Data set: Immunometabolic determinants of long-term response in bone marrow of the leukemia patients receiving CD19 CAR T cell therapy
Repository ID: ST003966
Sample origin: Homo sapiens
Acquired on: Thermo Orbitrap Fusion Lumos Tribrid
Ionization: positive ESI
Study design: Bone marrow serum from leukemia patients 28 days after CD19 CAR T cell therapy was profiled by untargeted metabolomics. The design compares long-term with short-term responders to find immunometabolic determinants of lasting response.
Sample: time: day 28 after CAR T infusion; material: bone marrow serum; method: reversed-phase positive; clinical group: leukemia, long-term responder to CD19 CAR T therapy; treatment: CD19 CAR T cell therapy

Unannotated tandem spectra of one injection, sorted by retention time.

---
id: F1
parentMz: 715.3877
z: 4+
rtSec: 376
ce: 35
mzs: [173.1280, 201.1227, 607.9973, 608.3304, 763.3958, 763.8968, 764.3975, 811.4327, 811.7662, 911.4919, 911.9918, 912.4931, 940.0010, 940.5026]
intensities: [57, 42, 53, 39, 67, 100, 87, 37, 51, 100, 77, 42, 61, 52]

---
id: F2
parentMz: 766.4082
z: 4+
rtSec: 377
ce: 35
mzs: [126.0547, 173.1283, 186.0760, 201.1231, 204.0864, 763.3970, 910.9912, 911.4930, 953.5132, 953.8474, 954.1812, 954.5142, 1216.1442, 1216.6450]
intensities: [24, 27, 29, 23, 48, 34, 30, 29, 70, 100, 68, 39, 24, 30]

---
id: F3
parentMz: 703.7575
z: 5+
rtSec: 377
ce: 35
mzs: [173.1282, 204.0862, 274.0918, 292.1026, 715.8885, 763.8990, 764.4008, 911.4941, 911.9952, 940.0056, 953.8491, 954.1832, 954.5172, 1217.1505]
intensities: [29, 54, 100, 31, 30, 42, 31, 43, 30, 31, 44, 69, 35, 29]

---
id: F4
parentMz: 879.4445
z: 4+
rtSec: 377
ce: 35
mzs: [126.0545, 173.1280, 204.0859, 274.0913, 292.1024, 953.8452, 954.1800, 954.5129, 954.8459, 1021.8725, 1022.2070, 1022.5408, 1076.2250, 1217.1459]
intensities: [28, 28, 38, 94, 34, 29, 79, 88, 30, 80, 100, 54, 69, 39]

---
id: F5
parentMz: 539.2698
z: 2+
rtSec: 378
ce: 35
mzs: [86.0963, 120.0806, 175.1189, 233.1648, 320.1240, 433.2078, 445.2515, 453.2454, 504.2448, 539.2693, 574.2935, 645.3304, 646.3333, 758.4136]
intensities: [10, 100, 11, 7, 25, 10, 31, 7, 8, 9, 31, 58, 13, 10]

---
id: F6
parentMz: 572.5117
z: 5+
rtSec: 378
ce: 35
mzs: [169.1333, 173.1283, 201.1230, 509.2670, 509.6009, 607.6638, 607.9977, 608.3315, 627.0049, 714.8699, 763.3965, 763.8976, 764.3981, 812.9304]
intensities: [17, 34, 21, 26, 22, 29, 29, 21, 22, 20, 100, 70, 42, 18]

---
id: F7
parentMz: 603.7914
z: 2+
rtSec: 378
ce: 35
mzs: [120.0806, 175.1188, 284.0875, 302.0982, 403.1608, 431.1555, 445.2512, 544.2392, 562.2498, 574.2931, 603.7903, 645.3299, 646.3328, 758.4132]
intensities: [63, 16, 22, 15, 16, 15, 46, 13, 11, 42, 63, 100, 23, 32]

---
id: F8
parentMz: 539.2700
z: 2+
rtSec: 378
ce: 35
mzs: [86.0960, 120.0803, 121.0836, 175.1186, 320.1234, 321.1266, 445.2509, 446.2536, 453.7462, 574.2930, 575.2963, 645.3304, 646.3330, 647.3358]
intensities: [10, 100, 18, 9, 20, 10, 21, 16, 8, 18, 19, 29, 40, 11]

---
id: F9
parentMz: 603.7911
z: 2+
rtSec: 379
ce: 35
mzs: [120.0806, 175.1188, 284.0875, 302.0981, 403.1607, 445.2512, 446.2539, 574.2931, 575.2958, 645.3301, 646.3328, 647.3354, 758.4134, 759.4161]
intensities: [95, 22, 30, 20, 18, 49, 30, 41, 37, 88, 100, 24, 20, 36]

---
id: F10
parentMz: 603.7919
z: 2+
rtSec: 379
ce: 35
mzs: [120.0804, 121.0837, 284.0872, 445.2510, 446.2538, 574.2935, 575.2958, 576.2983, 605.2942, 645.3302, 646.3330, 647.3356, 759.4164, 760.4190]
intensities: [100, 29, 29, 43, 36, 29, 38, 29, 45, 62, 97, 72, 25, 28]

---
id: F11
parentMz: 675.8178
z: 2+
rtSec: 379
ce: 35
mzs: [102.0547, 120.0805, 145.0605, 175.1188, 187.0712, 445.2513, 574.2935, 645.3304, 646.3333, 666.8123, 675.8171, 758.4139, 759.4166, 905.4814]
intensities: [9, 14, 9, 10, 9, 22, 17, 44, 10, 7, 100, 25, 8, 14]

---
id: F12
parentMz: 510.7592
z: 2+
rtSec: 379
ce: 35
mzs: [86.0963, 120.0806, 175.0865, 175.1189, 235.1076, 236.1109, 263.1025, 376.1863, 379.7112, 445.2515, 574.2935, 645.3304, 646.3333, 758.4139]
intensities: [33, 21, 9, 13, 100, 9, 50, 21, 10, 35, 34, 52, 13, 16]
